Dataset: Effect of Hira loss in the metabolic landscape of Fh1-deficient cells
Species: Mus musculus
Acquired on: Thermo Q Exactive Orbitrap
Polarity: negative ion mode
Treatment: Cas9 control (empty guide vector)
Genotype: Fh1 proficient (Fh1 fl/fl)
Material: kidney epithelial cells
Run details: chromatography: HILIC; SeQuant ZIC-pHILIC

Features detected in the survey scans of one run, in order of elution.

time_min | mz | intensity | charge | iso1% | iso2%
16.99 | 344.863 | 8.8e5 | - | - | -
16.99 | 504.758 | 8.6e5 | - | - | -
16.99 | 548.748 | 8.0e5 | - | - | -
16.99 | 676.694 | 7.1e5 | - | - | -
16.99 | 203.929 | 7.1e5 | - | - | -
16.99 | 610.722 | 6.8e5 | - | - | -
16.99 | 285.876 | 6.8e5 | - | - | -
16.99 | 161.958 | 6.3e5 | - | - | -
16.99 | 379.834 | 5.4e5 | - | - | -
16.99 | 238.898 | 5.0e5 | - | - | -
16.99 | 282.888 | 4.9e5 | - | - | -
16.99 | 266.914 | 4.8e5 | - | - | -
16.99 | 187.935 | 4.6e5 | - | - | -
16.99 | 798.632 | 4.2e5 | - | - | -
16.99 | 360.837 | 3.8e5 | - | - | -
16.99 | 375.846 | 3.7e5 | - | - | -
16.99 | 654.712 | 3.5e5 | - | - | -
16.99 | 534.772 | 3.4e5 | - | - | -
16.99 | 407.815 | 3.1e5 | - | - | -
16.99 | 166.937 | 3.1e5 | - | - | -
16.99 | 180.952 | 3.0e5 | - | - | -
16.99 | 572.728 | 3.0e5 | - | - | -
16.99 | 244.932 | 2.9e5 | - | - | -
16.99 | 596.746 | 2.8e5 | - | - | -
16.99 | 119.002 | 2.8e5 | - | - | -
16.99 | 269.881 | 2.7e5 | - | - | -
16.99 | 678.692 | 2.7e5 | - | - | -
16.99 | 280.883 | 2.5e5 | - | - | -
16.99 | 447.807 | 2.5e5 | - | - | -
16.99 | 387.822 | 2.4e5 | - | - | -
16.99 | 506.755 | 2.3e5 | - | - | -
16.99 | 550.746 | 2.3e5 | - | - | -
16.99 | 224.922 | 2.2e5 | - | - | -
16.99 | 784.657 | 2.0e5 | - | - | -
16.99 | 391.819 | 1.8e5 | - | - | -
16.99 | 289.900 | 1.8e5 | - | - | -
16.99 | 346.855 | 1.7e5 | - | - | -
16.99 | 198.963 | 1.7e5 | - | - | -
16.99 | 300.873 | 1.6e5 | - | - | -
16.99 | 244.896 | 1.5e5 | - | - | -
16.99 | 325.848 | 1.5e5 | - | - | -
16.99 | 610.747 | 1.2e5 | - | - | -
16.99 | 327.866 | 1.1e5 | - | - | -
17.01 | 194.908 | 1.1e6 | - | - | -
17.01 | 426.809 | 1.1e6 | - | - | -
17.01 | 398.793 | 1.1e6 | - | - | -
17.01 | 384.817 | 8.9e5 | - | - | -
17.01 | 404.827 | 7.7e5 | - | - | -
17.01 | 442.783 | 5.5e5 | - | - | -
17.01 | 466.763 | 4.7e5 | - | - | -
17.01 | 586.704 | 4.5e5 | - | - | -
17.01 | 692.668 | 4.2e5 | - | - | -
17.01 | 163.937 | 4.0e5 | - | - | -
17.01 | 74.968 | 3.6e5 | - | - | -
17.01 | 298.862 | 3.0e5 | - | - | -
17.01 | 564.722 | 2.8e5 | - | - | -
17.01 | 814.605 | 2.7e5 | - | - | -
17.01 | 632.730 | 2.6e5 | - | - | -
17.01 | 488.809 | 2.5e5 | - | - | -
17.01 | 510.791 | 2.3e5 | - | - | -
17.01 | 526.765 | 2.3e5 | - | - | -
17.01 | 328.868 | 2.2e5 | - | - | -
17.01 | 626.695 | 2.1e5 | - | - | -
17.01 | 177.932 | 2.0e5 | - | - | -
17.01 | 444.781 | 1.9e5 | - | - | -
17.01 | 670.686 | 1.8e5 | - | - | -
17.01 | 183.966 | 1.7e5 | - | - | -
17.01 | 588.701 | 1.6e5 | - | - | -
17.01 | 566.720 | 1.4e5 | - | - | -
17.01 | 456.778 | 1.2e5 | - | - | -
17.03 | 358.800 | 9.5e5 | - | - | -
17.03 | 278.852 | 8.3e5 | - | - | -
17.03 | 238.860 | 7.2e5 | - | - | -
17.03 | 216.916 | 6.6e5 | - | - | -
17.03 | 480.739 | 4.4e5 | - | - | -
17.03 | 322.842 | 4.1e5 | - | - | -
17.03 | 336.818 | 3.8e5 | - | - | -
17.03 | 420.801 | 3.2e5 | - | - | -
17.03 | 400.791 | 3.0e5 | - | - | -
17.03 | 260.906 | 2.9e5 | - | - | -
17.03 | 520.731 | 2.6e5 | - | - | -
17.03 | 196.906 | 1.9e5 | - | - | -
17.03 | 504.784 | 1.8e5 | - | - | -
17.03 | 254.872 | 1.8e5 | - | - | -
17.03 | 97.965 | 1.6e5 | - | - | -
17.03 | 338.816 | 1.3e5 | - | - | -
17.05 | 96.970 | 1.1e6 | - | - | -
17.05 | 97.984 | 7.8e5 | - | - | -
17.05 | 141.974 | 4.7e5 | - | - | -
17.05 | 360.798 | 3.1e5 | - | - | -
17.05 | 292.828 | 2.9e5 | - | - | -
17.05 | 156.914 | 2.8e5 | - | - | -
17.05 | 172.926 | 2.3e5 | - | - | -
17.05 | 458.757 | 1.3e5 | - | - | -
17.05 | 116.929 | 1.0e5 | - | - | -
17.07 | 93.035 | 1.1e6 | - | - | -
17.07 | 100.965 | 1.7e5 | - | - | -
17.07 | 277.858 | 1.1e5 | - | - | -
17.07 | 190.892 | 9.7e4 | - | - | -
17.07 | 218.914 | 9.5e4 | - | - | -
